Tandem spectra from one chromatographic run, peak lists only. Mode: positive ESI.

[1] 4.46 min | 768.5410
faint, 0-10%: 136.039,251.125,267.130,341.220,393.267
moderate, 10-30%: 377.255,394.260
intense, 30-100%: 376.249,398.233

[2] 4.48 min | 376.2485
faint, 0-10%: 70.012,84.033,110.027,125.028,126.018,127.045,129.065,153.030,161.028,176.037,191.085,208.118,210.104,211.085,218.106,219.090,252.955,274.171,275.156,292.969,294.173,303.171,304.181,358.238
moderate, 10-30%: 209.102,293.171
intense, 30-100%: 292.185,302.171,376.248

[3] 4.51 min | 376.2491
faint, 0-10%: 80.900,84.031,119.929,120.038,126.016,127.048,129.063,149.021,208.118,210.107,234.100,239.096,274.172,275.160,276.160,292.966,303.172,316.943,358.231
moderate, 10-30%: 209.103,218.101,293.171,302.169
intense, 30-100%: 292.184,376.250

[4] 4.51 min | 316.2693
faint, 0-10%: 81.021,83.996,86.050,105.026,107.043,109.061,110.029,120.040,133.062,135.079,136.042,150.027,155.053,178.030,256.240
moderate, 10-30%: 84.031,95.041,98.929,104.991
intense, 30-100%: 149.025

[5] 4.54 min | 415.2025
faint, 0-10%: 83.001,84.037,86.049,91.009,103.016,104.949,110.031,119.010,129.064,133.024,136.044,155.048,225.068,225.100,305.162,315.154,353.186,355.810
moderate, 10-30%: 107.042,120.049,135.043
intense, 30-100%: 119.045

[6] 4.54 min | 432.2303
faint, 0-10%: 98.998,104.950,111.000,129.014,129.064,136.042,147.028,149.099,155.050,186.967,371.188,375.206
moderate, 10-30%: 91.009,110.029,120.046
intense, 30-100%: 107.043,119.046,135.043

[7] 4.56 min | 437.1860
faint, 0-10%: 86.048,110.029,116.030,122.030,122.055,130.016,137.098,165.014,201.045,213.002,292.974,334.197,337.091,375.168,435.225,435.297
moderate, 10-30%: 70.012,129.065
intense, 30-100%: 437.184

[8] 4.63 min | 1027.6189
faint, 0-10%: 142.905,244.926,283.122,325.176,327.189,339.181,344.996,355.217,439.274,473.261,542.284,608.387,643.339,655.365,700.991,721.475,803.524,868.485,904.547,1005.643
moderate, 10-30%: 253.136,438.273,509.309,556.306,557.299,720.473,869.503,938.526,1003.624,1004.625
intense, 30-100%: 324.175,437.270,508.310,607.381,937.517

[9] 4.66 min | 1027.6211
faint, 0-10%: 182.087,325.184,473.269,480.312,539.289,679.372,803.496,868.501,919.526,920.496,939.540,1004.594,1004.634
moderate, 10-30%: 253.135,438.273,556.304,608.384,720.463,721.469,938.522,1003.622
intense, 30-100%: 324.174,437.265,508.308,509.313,607.382,937.513

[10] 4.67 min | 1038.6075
faint, 0-10%: 132.065,355.212,390.222,437.185,474.274,530.290,621.397,721.461,722.473,726.415,798.449,803.499,868.493,869.512,904.548,1018.663,1028.133
moderate, 10-30%: 253.135,325.181,509.310,522.324,608.383,720.467,938.523,939.538,1003.615,1004.633
intense, 30-100%: 324.176,437.268,508.311,556.308,607.383,937.519,1038.609

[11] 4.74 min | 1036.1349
faint, 0-10%: 186.963,284.142,390.230,426.276,428.234,428.276,473.275,510.323,551.343,557.292,726.414,804.506,868.506,890.467,920.468,959.508,1003.685,1005.627
moderate, 10-30%: 253.132,438.270,451.299,509.305,522.326,556.308,608.387,621.390,720.477,721.472,803.505,1003.627
intense, 30-100%: 324.178,437.267,508.309,607.382,937.520,938.519

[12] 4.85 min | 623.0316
faint, 0-10%: 269.917,289.926,331.940,351.947,353.941,395.953,478.982,541.006,559.015
moderate, 10-30%: 393.959,413.968,415.963,455.979,475.987,558.014
intense, 30-100%: 477.983,540.002,623.032

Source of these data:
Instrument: impact HD
Preparation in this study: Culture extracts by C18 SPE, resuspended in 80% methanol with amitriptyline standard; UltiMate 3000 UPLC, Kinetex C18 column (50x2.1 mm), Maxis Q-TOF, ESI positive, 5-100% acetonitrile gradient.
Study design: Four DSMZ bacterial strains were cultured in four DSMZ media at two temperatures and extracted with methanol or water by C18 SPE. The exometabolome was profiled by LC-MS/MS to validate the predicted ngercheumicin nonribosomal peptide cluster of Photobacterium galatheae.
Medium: DSMZ medium 1
Run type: medium control
Setting: growth temperature 30 C
Extract: methanol
Data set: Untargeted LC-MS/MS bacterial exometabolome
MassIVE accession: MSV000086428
